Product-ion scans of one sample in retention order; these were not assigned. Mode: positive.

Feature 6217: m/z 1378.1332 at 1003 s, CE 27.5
• 230.872,91
• 405.817,112
• 408.111,133
• 654.612,128
• 656.524,105
• 666.406,101
• 687.553,261
• 713.570,1000
• 1009.948,105

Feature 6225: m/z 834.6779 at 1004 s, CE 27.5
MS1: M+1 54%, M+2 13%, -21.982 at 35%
• 67.994,18
• 86.097,32
• 91.953,127
• 95.074,20
• 146.982,50
• 184.074,112
• 476.990,25
• 491.092,22
• 517.801,24
• 651.536,26
• 834.682,1000

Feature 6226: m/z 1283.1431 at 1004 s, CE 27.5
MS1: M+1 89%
• 91.949,220
• 91.955,82
• 104.030,43
• 141.989,51
• 149.003,42
• 239.988,49
• 401.405,59
• 644.598,1000
• 661.536,196
• 711.508,49
• 778.611,74
• 779.615,66
• 1007.277,61
• 1110.129,61

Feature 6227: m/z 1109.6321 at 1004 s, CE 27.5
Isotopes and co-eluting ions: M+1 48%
• 86.097,243
• 91.954,189
• 146.982,122
• 154.067,54
• 309.279,61
• 517.038,59
• 521.485,59
• 643.092,62
• 654.617,1000
• 778.495,77
• 778.612,969
• 837.688,535

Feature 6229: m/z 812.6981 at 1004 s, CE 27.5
• 69.070,33
• 71.086,31
• 83.086,32
• 86.097,47
• 91.952,105
• 98.084,27
• 146.983,35
• 184.074,1000
• 225.961,31
• 264.269,226
• 294.038,29
• 296.014,25
• 316.270,28
• 389.267,27

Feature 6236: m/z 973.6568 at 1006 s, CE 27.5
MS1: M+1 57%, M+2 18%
• 73.916,21
• 86.097,265
• 91.949,62
• 91.955,48
• 146.983,137
• 168.136,21
• 456.259,21
• 614.627,30
• 654.618,1000
• 778.474,38
• 778.611,728
• 837.686,189

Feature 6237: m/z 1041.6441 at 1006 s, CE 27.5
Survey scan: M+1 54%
• 86.097,208
• 91.951,78
• 134.067,36
• 146.982,129
• 158.807,32
• 227.886,36
• 293.229,39
• 485.963,39
• 603.713,38
• 654.618,934
• 778.612,1000
• 786.851,44
• 837.684,477
• 1022.158,43
• 1022.386,39

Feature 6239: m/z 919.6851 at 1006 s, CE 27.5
• 66.907,67
• 86.097,271
• 91.951,399
• 146.983,125
• 152.868,74
• 162.891,79
• 184.074,837
• 428.164,89
• 464.275,83
• 521.249,85
• 654.619,1000
• 664.110,90
• 720.993,84
• 778.609,719
• 807.182,87
• 837.686,146

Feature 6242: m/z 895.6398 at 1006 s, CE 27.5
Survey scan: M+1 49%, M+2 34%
• 69.885,55
• 73.017,63
• 74.998,71
• 76.956,64
• 82.912,64
• 86.097,182
• 91.949,160
• 91.954,106
• 146.982,163
• 184.074,220
• 192.083,67
• 221.835,77
• 652.920,81
• 654.511,90
• 654.617,1000
• 778.613,736
• 814.713,77
• 837.681,158

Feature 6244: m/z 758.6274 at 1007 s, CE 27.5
• 81.070,25
• 85.102,22
• 86.097,29
• 91.954,65
• 184.074,1000
• 411.348,41

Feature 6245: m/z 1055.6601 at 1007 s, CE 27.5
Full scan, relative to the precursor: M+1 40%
• 86.097,239
• 91.950,592
• 143.885,137
• 146.982,172
• 626.988,148
• 654.617,1000
• 709.102,139
• 778.613,981
• 830.168,154
• 837.681,436

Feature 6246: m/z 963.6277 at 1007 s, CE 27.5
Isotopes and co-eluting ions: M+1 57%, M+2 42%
• 86.097,144
• 91.949,323
• 146.982,213
• 373.153,135
• 429.022,124
• 654.619,1000
• 778.610,625

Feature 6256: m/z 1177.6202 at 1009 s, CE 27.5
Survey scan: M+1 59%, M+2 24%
• 91.948,184
• 91.954,303
• 419.980,117
• 654.621,843
• 778.613,1000
• 779.614,123
• 837.686,596
• 969.262,106
• 1131.750,169

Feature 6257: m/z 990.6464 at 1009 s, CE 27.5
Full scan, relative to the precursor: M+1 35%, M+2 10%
• 86.097,245
• 91.950,860
• 229.936,185
• 654.619,1000
• 681.540,216
• 778.609,705
• 837.673,348

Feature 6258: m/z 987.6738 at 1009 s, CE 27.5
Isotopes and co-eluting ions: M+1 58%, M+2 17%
• 86.097,230
• 91.951,459
• 146.982,146
• 184.074,352
• 244.128,112
• 350.297,115
• 654.618,1000
• 778.608,637
• 837.675,196

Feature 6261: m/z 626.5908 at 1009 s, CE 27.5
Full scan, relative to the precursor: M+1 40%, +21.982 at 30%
• 61.011,305
• 74.016,204
• 91.952,562
• 109.931,287
• 110.918,202
• 111.059,176
• 149.987,219
• 266.285,563
• 297.261,315
• 314.288,1000
• 570.456,241
• 608.578,379

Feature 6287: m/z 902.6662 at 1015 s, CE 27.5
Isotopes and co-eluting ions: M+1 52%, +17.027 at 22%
• 91.954,162
• 100.884,64
• 102.008,57
• 126.850,55
• 128.941,52
• 133.865,62
• 146.983,74
• 184.074,76
• 273.007,75
• 391.127,79
• 488.926,91
• 834.683,1000

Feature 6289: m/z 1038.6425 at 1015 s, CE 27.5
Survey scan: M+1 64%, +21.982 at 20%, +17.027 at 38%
• 91.950,462
• 184.074,130
• 421.439,76
• 439.053,79
• 515.276,88
• 543.351,65
• 834.683,1000

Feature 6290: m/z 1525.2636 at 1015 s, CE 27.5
• 156.284,136
• 250.740,132
• 777.902,167
• 779.870,187
• 834.685,1000
• 835.689,778
• 837.675,171

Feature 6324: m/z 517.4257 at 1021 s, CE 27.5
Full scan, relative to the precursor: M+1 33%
• 54.951,466
• 57.071,678
• 79.055,612
• 81.070,1000
• 85.101,494
• 91.947,510
• 91.952,912
• 95.086,757
• 109.101,572
• 119.086,455
• 175.912,551
• 230.101,664
• 368.983,538
• 420.268,597
• 517.426,784

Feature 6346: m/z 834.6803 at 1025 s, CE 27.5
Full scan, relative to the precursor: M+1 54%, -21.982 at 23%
• 91.952,25
• 125.078,7
• 146.170,7
• 184.074,35
• 651.532,8
• 654.615,9
• 834.682,1000

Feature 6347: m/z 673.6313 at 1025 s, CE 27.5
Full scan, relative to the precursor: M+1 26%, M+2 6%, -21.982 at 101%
• 91.953,161
• 134.099,41
• 294.317,109
• 673.632,1000

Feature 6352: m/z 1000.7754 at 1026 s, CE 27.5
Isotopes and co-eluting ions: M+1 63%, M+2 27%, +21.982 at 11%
• 71.086,953
• 85.102,737
• 91.949,933
• 91.955,742
• 162.038,496
• 174.812,411
• 176.845,418
• 219.177,605
• 442.014,452
• 500.368,519
• 641.587,1000
• 968.898,456

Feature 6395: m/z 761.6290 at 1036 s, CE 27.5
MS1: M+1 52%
• 57.070,52
• 71.086,50
• 81.070,42
• 85.101,39
• 86.097,40
• 91.949,68
• 91.955,55
• 95.085,57
• 138.836,36
• 184.074,1000
• 185.077,126
• 212.870,36
• 267.195,89
• 397.271,43
• 409.353,40
• 495.439,55
• 505.390,54
• 517.420,61
• 560.716,45
• 561.447,92
• 580.804,40
• 761.629,289

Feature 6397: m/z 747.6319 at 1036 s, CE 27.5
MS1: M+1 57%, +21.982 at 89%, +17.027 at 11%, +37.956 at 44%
• 55.981,103
• 91.949,439
• 91.955,193
• 100.947,130
• 128.860,139
• 183.961,126
• 184.074,156
• 233.118,1000
• 276.198,128

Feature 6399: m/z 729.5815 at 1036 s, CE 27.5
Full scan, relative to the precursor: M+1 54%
• 91.952,360
• 133.042,93
• 354.713,106
• 361.236,1000
• 399.782,103
• 548.039,111
• 614.346,114
• 671.720,148
• 729.582,729

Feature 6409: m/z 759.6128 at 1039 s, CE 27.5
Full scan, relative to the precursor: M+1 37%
• 91.950,269
• 102.910,47
• 184.074,1000
• 185.078,121
• 247.753,56
• 315.193,55
• 461.360,59
• 489.387,75
• 517.427,83
• 533.535,64
• 723.303,70
• 759.610,153

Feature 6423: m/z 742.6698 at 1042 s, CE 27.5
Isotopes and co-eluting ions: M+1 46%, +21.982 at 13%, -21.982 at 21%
• 91.951,490
• 124.945,117
• 542.494,270
• 596.342,147
• 742.676,1000

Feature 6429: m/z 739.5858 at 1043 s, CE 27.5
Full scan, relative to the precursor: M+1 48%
• 52.928,104
• 91.952,1000
• 309.741,149
• 539.408,146
• 739.586,758

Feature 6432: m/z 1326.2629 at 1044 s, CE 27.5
• 91.951,148
• 103.915,42
• 112.000,39
• 125.964,43
• 658.613,625
• 690.527,64
• 690.640,1000
• 779.765,51
• 960.460,60

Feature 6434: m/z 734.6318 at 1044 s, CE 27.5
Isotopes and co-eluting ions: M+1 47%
• 57.070,706
• 71.086,410
• 81.070,320
• 88.874,267
• 91.950,1000
• 95.086,329
• 155.145,274
• 184.074,654
• 310.190,301
• 411.347,508
• 433.142,306
• 439.371,392
• 450.198,448

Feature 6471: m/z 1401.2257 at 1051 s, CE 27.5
• 132.279,851
• 169.555,998
• 240.825,905
• 385.360,937
• 531.337,1000

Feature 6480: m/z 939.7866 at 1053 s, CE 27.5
• 86.097,88
• 91.949,165
• 91.955,116
• 101.897,47
• 148.039,48
• 150.170,50
• 184.074,1000
• 187.229,45
• 264.191,47
• 289.145,51
• 302.232,49
• 439.878,54
• 486.523,52
• 752.988,57

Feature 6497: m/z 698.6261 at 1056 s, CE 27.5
• 84.066,364
• 91.949,1000
• 91.954,861
• 130.164,378
• 190.230,420
• 305.686,424

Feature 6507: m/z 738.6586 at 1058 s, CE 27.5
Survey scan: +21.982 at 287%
• 91.951,1000
• 112.016,166
• 123.164,203
• 139.108,177
• 298.274,205
• 542.561,232
• 546.541,257
• 573.963,205

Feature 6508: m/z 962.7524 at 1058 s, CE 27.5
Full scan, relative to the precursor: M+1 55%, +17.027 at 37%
• 90.977,62
• 91.951,115
• 130.925,24
• 158.965,92
• 166.940,33
• 225.163,26
• 226.952,103
• 254.250,34
• 282.280,1000
• 476.924,29
• 807.869,29
• 841.280,32

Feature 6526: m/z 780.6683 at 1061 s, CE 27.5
• 54.473,290
• 58.342,275
• 59.383,297
• 91.949,1000
• 128.310,333
• 144.720,334
• 158.125,369
• 167.447,454
• 238.712,386
• 426.651,366

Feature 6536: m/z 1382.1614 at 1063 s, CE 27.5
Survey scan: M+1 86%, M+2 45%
• 109.102,26
• 183.175,34
• 411.349,64
• 433.330,77
• 439.380,67
• 461.361,76
• 467.409,62
• 489.392,78
• 493.426,74
• 515.409,109
• 521.458,42
• 543.442,50
• 689.571,500
• 715.587,1000

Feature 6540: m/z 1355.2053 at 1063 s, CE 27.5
• 95.086,64
• 183.175,69
• 411.346,62
• 439.379,119
• 440.378,68
• 461.362,63
• 467.411,171
• 468.413,139
• 469.417,106
• 470.422,46
• 489.392,168
• 495.443,53
• 689.570,1000

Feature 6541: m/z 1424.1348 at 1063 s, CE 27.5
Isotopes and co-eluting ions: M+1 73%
• 167.873,62
• 181.065,68
• 234.764,54
• 253.264,68
• 367.782,64
• 489.390,82
• 523.111,76
• 689.570,1000

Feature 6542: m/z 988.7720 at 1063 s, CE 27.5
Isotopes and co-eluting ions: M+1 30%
• 86.054,77
• 91.949,267
• 91.955,137
• 158.965,131
• 184.074,119
• 191.059,93
• 213.007,97
• 224.233,91
• 226.953,115
• 267.223,96
• 282.279,1000
• 308.296,857

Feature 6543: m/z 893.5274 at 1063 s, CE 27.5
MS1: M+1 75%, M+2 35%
• 90.977,945
• 91.952,960
• 133.868,212
• 158.965,1000
• 226.953,277
• 281.347,227
• 685.375,268

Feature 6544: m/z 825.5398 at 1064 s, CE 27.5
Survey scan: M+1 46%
• 91.948,1000
• 91.955,752
• 128.050,272
• 137.056,250
• 282.127,255
• 401.000,261
• 493.539,295
• 509.092,301
• 523.816,294

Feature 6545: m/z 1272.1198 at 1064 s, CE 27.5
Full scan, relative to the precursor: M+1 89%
• 91.952,334
• 116.073,44
• 120.043,44
• 157.958,46
• 366.320,50
• 439.379,108
• 461.359,68
• 467.411,86
• 489.392,135
• 605.548,377
• 689.571,1000

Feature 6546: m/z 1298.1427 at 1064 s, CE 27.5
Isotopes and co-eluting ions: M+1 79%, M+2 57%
• 91.949,413
• 91.955,269
• 118.869,142
• 168.060,144
• 336.122,145
• 425.969,141
• 557.514,160
• 612.647,161
• 631.562,511
• 689.571,1000
• 715.583,655
• 1224.168,149

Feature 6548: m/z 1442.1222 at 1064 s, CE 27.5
• 260.319,699
• 387.280,892
• 578.624,854
• 641.087,960
• 689.569,1000
• 690.571,895
• 704.766,767

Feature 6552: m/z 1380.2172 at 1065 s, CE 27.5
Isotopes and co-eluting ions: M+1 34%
• 95.086,538
• 100.871,561
• 133.890,631
• 167.830,609
• 440.382,840
• 493.425,753
• 494.430,975
• 521.462,708
• 651.722,584
• 661.638,1000
• 742.606,649
• 837.525,651

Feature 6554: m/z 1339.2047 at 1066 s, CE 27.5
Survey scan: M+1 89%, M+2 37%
• 101.941,22
• 162.849,22
• 277.989,25
• 639.748,31
• 668.612,25
• 672.628,1000
• 689.571,193
• 714.953,26
• 736.667,25

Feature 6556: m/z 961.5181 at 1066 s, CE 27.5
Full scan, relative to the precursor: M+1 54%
• 90.977,561
• 91.948,504
• 91.954,464
• 99.118,194
• 158.965,787
• 178.122,206
• 226.952,1000
• 478.729,241
• 656.769,240

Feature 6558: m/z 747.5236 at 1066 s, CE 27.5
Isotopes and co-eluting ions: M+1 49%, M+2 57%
• 52.042,125
• 72.088,114
• 80.948,1000
• 91.951,495
• 127.127,122
• 648.376,149

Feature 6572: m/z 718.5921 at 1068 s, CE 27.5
• 72.079,226
• 80.906,210
• 91.950,314
• 136.941,219
• 502.660,235
• 718.593,1000

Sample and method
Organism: Mus musculus
MS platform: Thermo Q Exactive Orbitrap
Run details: material: blood plasma; medium: linoleic acid-enriched diet; treatment: vehicle; chromatography: Reversed phase; Thermo Acclaim C30 (150 x 2.1mm,3um)
Title: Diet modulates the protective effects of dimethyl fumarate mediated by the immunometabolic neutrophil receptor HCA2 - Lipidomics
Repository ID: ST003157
